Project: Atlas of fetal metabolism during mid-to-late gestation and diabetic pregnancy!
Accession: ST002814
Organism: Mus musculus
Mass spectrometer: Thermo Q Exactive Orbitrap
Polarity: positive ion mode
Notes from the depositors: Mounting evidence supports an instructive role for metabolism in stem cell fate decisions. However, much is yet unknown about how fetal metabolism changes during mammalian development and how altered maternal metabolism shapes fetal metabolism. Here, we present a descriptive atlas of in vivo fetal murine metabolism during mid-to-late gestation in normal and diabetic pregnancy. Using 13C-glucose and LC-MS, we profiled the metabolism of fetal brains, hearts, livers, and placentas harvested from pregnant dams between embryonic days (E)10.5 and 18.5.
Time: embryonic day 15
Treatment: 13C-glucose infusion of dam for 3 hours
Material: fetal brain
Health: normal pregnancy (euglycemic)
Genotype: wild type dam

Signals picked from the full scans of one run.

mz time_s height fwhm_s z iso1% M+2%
160.0753 759 3.2e4 32 - - -
247.1777 759 2.1e4 20 - - -
382.0136 759 2.0e4 36 - - -
442.0215 759 1.3e4 13 - - -
198.1232 759 1.1e4 164 - - -
151.0863 759 8.4e3 88 - - -
123.5943 762 1.8e5 13 - - -
315.1576 762 1.3e5 39 1 11 -
212.1268 762 1.2e5 23 - - -
366.0397 762 1.1e5 32 1 17 -
250.0503 762 1.1e5 129 - - -
152.0470 762 1.0e5 863 - - -
216.6314 762 6.1e4 23 - - -
212.0778 762 4.6e4 26 - - -
186.1235 762 4.3e4 16 - - -
154.0441 762 3.7e4 761 - - -
177.1020 762 3.6e4 39 - - -
388.0216 762 3.0e4 29 - - -
212.1390 762 3.0e4 39 - - -
212.0679 762 2.1e4 36 - - -
246.2207 762 1.6e4 16 - - -
459.0478 762 1.4e4 20 - - -
270.1804 762 1.1e4 19 - - -
468.2426 762 9.1e3 91 - - -
709.0891 762 8.2e3 23 - - -
118.0998 762 7.9e3 30 - - -
79.0217 765 1.4e5 26 - - -
191.0764 765 1.0e5 23 - - -
209.0745 765 3.0e4 23 - - -
407.0537 765 2.7e4 26 - - -
185.0684 765 1.8e4 16 - - -
423.0307 765 1.8e4 20 - - -
114.0551 765 1.3e4 118 - - -
464.0171 765 1.3e4 32 - - -
464.0032 765 1.2e4 16 - - -
429.0365 765 1.1e4 13 - - -
209.0688 765 1.0e4 13 - - -
99.0556 765 7.9e3 229 - - -
129.0658 765 7.7e3 304 - - -
134.0809 765 7.5e3 232 - - -
175.1397 768 5.3e4 16 - - -
175.0856 768 3.9e4 10 - - -
231.0688 768 2.1e4 23 - - -
289.0528 768 1.9e4 23 - - -
249.0666 768 1.5e4 13 - - -
266.0781 768 1.4e4 30 - - -
267.0711 768 1.4e4 16 - - -
151.1115 768 1.2e4 570 - - -
118.0521 768 1.1e4 70 - - -
160.1329 768 9.1e3 301 - - -
171.0530 768 7.9e3 16 - - -
175.1785 772 1.4e5 16 1 14 -
238.1794 772 1.3e4 442 - - -
189.1132 772 1.0e4 47 - - -
370.2326 772 8.6e3 74 - - -
240.1703 772 8.1e3 127 - - -
249.1957 772 7.1e3 141 - - -
140.0210 772 6.6e3 301 - - -
182.1172 772 6.5e3 33 - - -
175.0582 775 2.2e5 34 1 8 -
175.1103 775 2.2e5 20 - - -
175.1078 775 7.2e4 23 - - -
175.1051 775 4.6e4 33 - - -
175.0869 775 4.5e4 27 - - -
257.1517 775 3.8e4 37 - - -
175.0991 775 3.3e4 27 - - -
165.0672 775 2.1e4 300 - - -
180.1016 775 1.2e4 60 - - -
128.1069 775 7.3e3 30 - - -
196.1175 775 6.7e3 202 - - -
158.0922 778 1.7e5 30 1 7 -
123.0403 778 9.9e4 486 1 14 19
212.0607 778 7.7e4 40 - - -
349.2296 778 5.5e4 17 - - -
70.0651 778 5.1e4 30 - - -
178.1287 778 4.2e4 33 1 23 -
295.0769 778 3.0e4 27 - - -
130.0975 778 2.9e4 30 - - -
317.0590 778 2.0e4 27 - - -
179.0902 778 1.5e4 27 - - -
95.0607 778 1.4e4 241 - - -
74.0236 778 1.2e4 30 - - -
243.0737 778 1.1e4 60 - - -
313.0745 778 1.0e4 20 - - -
393.1934 778 1.0e4 13 - - -
195.0647 778 9.6e3 190 - - -
295.1184 778 9.5e3 17 - - -
280.2627 778 8.6e3 23 - - -
200.1278 778 7.9e3 349 - - -
73.0634 778 7.6e3 47 - - -
87.0788 778 7.4e3 27 - - -
175.1423 781 2.1e5 26 1 8 -
219.0824 781 1.3e5 23 1 10 -
146.1649 781 8.1e4 456 - - -
255.0969 781 8.1e4 37 1 13 -
175.1491 781 7.4e4 33 - - -
219.1082 781 5.6e4 27 - - -
238.1143 781 5.1e4 27 - - -
175.1311 781 4.1e4 30 - - -
237.0806 781 3.5e4 23 - - -
